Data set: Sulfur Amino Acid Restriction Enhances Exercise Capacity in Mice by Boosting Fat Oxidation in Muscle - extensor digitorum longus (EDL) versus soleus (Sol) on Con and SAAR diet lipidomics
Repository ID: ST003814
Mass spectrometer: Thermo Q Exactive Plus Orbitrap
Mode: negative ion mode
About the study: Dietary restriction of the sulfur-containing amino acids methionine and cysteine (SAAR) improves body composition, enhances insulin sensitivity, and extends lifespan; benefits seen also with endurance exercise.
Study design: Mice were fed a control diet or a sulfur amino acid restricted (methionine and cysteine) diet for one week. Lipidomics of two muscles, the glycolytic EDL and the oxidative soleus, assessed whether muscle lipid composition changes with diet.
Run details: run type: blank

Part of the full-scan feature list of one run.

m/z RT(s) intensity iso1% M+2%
410.163 825 2.1e4 - -
389.182 825 2.1e4 - -
228.205 825 1.8e4 - -
223.020 825 1.6e4 - -
383.168 825 1.6e4 - -
467.447 827 3.5e4 - -
697.591 827 2.9e4 - -
292.892 827 1.7e4 - -
984.880 828 2.2e4 - -
276.932 828 1.9e4 - -
401.218 828 1.8e4 - -
431.337 829 5.8e4 - -
649.553 829 4.8e4 - -
692.960 829 3.2e4 - -
269.103 829 2.1e4 - -
355.286 829 1.5e4 - -
388.156 831 2.7e4 - -
263.940 831 2.2e4 - -
465.431 831 1.6e4 - -
240.871 832 4.5e4 - -
942.616 834 2.0e4 - -
313.130 834 2.0e4 - -
670.572 835 2.1e4 - -
821.607 835 1.7e4 - -
646.954 837 3.1e4 - -
395.389 837 2.9e4 - -
758.965 837 2.4e4 - -
607.567 837 2.3e4 - -
259.999 837 1.8e4 - -
341.270 837 1.7e4 - -
467.411 838 2.7e4 - -
684.606 838 2.4e4 - -
301.202 838 2.2e4 - -
998.768 838 2.2e4 - -
299.114 838 2.2e4 - -
297.823 838 1.9e4 - -
253.108 838 1.8e4 - -
409.311 839 5.7e4 - -
283.418 839 3.3e4 - -
663.969 839 2.9e4 - -
841.576 839 2.7e4 - -
763.271 839 2.6e4 - -
680.318 839 2.5e4 - -
270.252 839 2.1e4 - -
285.098 839 2.0e4 - -
862.445 839 1.8e4 - -
693.640 841 4.2e4 - -
761.925 841 2.6e4 - -
742.985 841 2.5e4 - -
745.959 841 2.5e4 - -
495.442 841 2.3e4 - -
351.327 841 2.2e4 - -
834.604 841 1.9e4 - -
383.168 841 1.8e4 - -
292.892 841 1.8e4 - -
275.150 841 1.7e4 - -
387.203 842 3.0e4 - -
659.551 842 2.8e4 - -
744.280 842 2.6e4 - -
697.601 842 2.4e4 - -
431.228 842 2.4e4 - -
863.598 842 2.4e4 - -
271.192 842 2.3e4 - -
311.223 842 2.2e4 - -
403.197 842 2.1e4 - -
673.585 842 1.8e4 - -
665.609 844 2.9e4 - -
468.282 844 2.8e4 - -
271.155 844 2.2e4 - -
245.139 844 2.1e4 - -
734.949 844 1.9e4 - -
239.060 845 3.1e4 - -
736.217 845 2.1e4 - -
327.218 845 2.0e4 - -
371.171 845 1.9e4 - -
719.345 845 1.7e4 - -
649.614 847 3.3e4 - -
793.628 847 2.5e4 - -
965.854 847 2.2e4 - -
276.932 847 2.0e4 - -
341.223 848 2.6e4 - -
251.129 848 2.5e4 - -
323.189 848 2.3e4 - -
397.369 849 4.0e4 - -
522.322 849 2.5e4 - -
819.650 849 2.5e4 - -
669.495 849 2.4e4 - -
465.431 849 2.3e4 - -
978.800 849 2.0e4 - -
269.103 849 1.9e4 - -
686.309 851 3.2e4 - -
495.304 851 3.1e4 - -
761.591 851 2.8e4 - -
665.967 851 2.4e4 - -
461.333 851 2.3e4 - -
605.479 851 2.3e4 - -
676.280 852 4.4e4 - -
660.236 852 3.9e4 - -
403.264 852 2.4e4 - -
767.567 852 2.3e4 - -
357.156 852 2.2e4 - -
381.231 852 2.1e4 - -
710.648 852 1.7e4 - -
691.963 854 3.6e4 - -
612.522 854 2.4e4 - -
207.103 854 2.2e4 - -
512.289 854 2.2e4 - -
331.177 854 2.1e4 - -
682.334 854 1.8e4 - -
287.150 854 1.7e4 - -
359.171 857 2.4e4 - -
231.124 857 2.1e4 - -
259.921 857 1.9e4 - -
304.935 857 1.9e4 - -
570.485 857 1.8e4 - -
327.191 857 1.7e4 - -
684.578 858 4.0e4 - -
271.082 858 2.5e4 - -
699.547 858 2.4e4 - -
209.155 859 2.3e4 - -
489.250 859 2.2e4 - -
503.206 859 1.7e4 - -
423.112 861 4.4e4 - -
421.330 861 3.6e4 - -
283.119 861 2.8e4 - -
313.130 861 2.3e4 - -
401.182 861 1.7e4 - -
780.249 862 5.5e4 - -
807.269 862 3.9e4 - -
783.564 862 3.9e4 - -
721.646 862 2.8e4 - -
661.615 862 2.7e4 - -
483.133 865 4.7e4 - -
627.550 865 2.9e4 - -
807.612 865 2.5e4 - -
724.620 865 2.4e4 - -
301.202 865 2.4e4 - -
223.020 865 2.2e4 - -
654.569 867 4.9e4 - -
734.955 867 2.0e4 - -
481.426 868 2.8e4 - -
777.630 868 2.2e4 - -
553.281 868 1.9e4 - -
635.599 869 3.9e4 - -
776.336 869 3.4e4 - -
842.600 869 1.8e4 - -
786.281 871 4.2e4 - -
914.294 871 2.3e4 - -
347.171 871 1.8e4 - -
816.340 872 5.1e4 - -
336.910 872 2.5e4 - -
771.589 872 2.5e4 - -
242.961 872 2.1e4 - -
742.993 872 2.0e4 - -
745.964 872 1.9e4 - -
636.278 874 3.8e4 - -
289.129 874 2.3e4 - -
225.113 874 2.0e4 - -
280.903 874 1.8e4 - -
984.880 874 1.5e4 - -
317.124 874 1.5e4 - -
276.943 875 4.5e4 - -
794.328 875 4.5e4 - -
213.113 875 2.8e4 - -
239.060 875 2.7e4 - -
298.247 875 2.5e4 - -
287.150 875 2.3e4 - -
236.870 875 2.2e4 - -
513.395 875 2.2e4 - -
292.892 875 2.0e4 - -
305.023 877 4.8e4 - -
842.581 877 2.7e4 - -
245.984 877 2.5e4 - -
343.176 877 2.1e4 - -
255.364 878 2.6e4 - -
251.129 878 2.3e4 - -
834.604 878 2.1e4 - -
270.252 878 2.0e4 - -
383.317 878 1.8e4 - -
761.392 878 1.7e4 - -
800.318 879 4.6e4 - -
447.271 879 4.3e4 - -
605.589 879 3.8e4 - -
760.306 879 2.2e4 - -
681.981 879 2.0e4 - -
267.144 879 1.8e4 - -
259.999 879 1.7e4 - -
761.940 881 2.2e4 - -
232.975 881 2.2e4 - -
468.306 881 1.8e4 - -
323.004 882 5.1e4 - -
327.218 882 2.4e4 - -
304.935 882 2.3e4 - -
792.287 882 2.2e4 - -
967.762 882 2.0e4 - -
300.968 884 3.1e4 - -
259.155 884 2.8e4 - -
923.633 884 2.2e4 - -
812.590 884 2.2e4 - -
461.239 884 2.2e4 - -
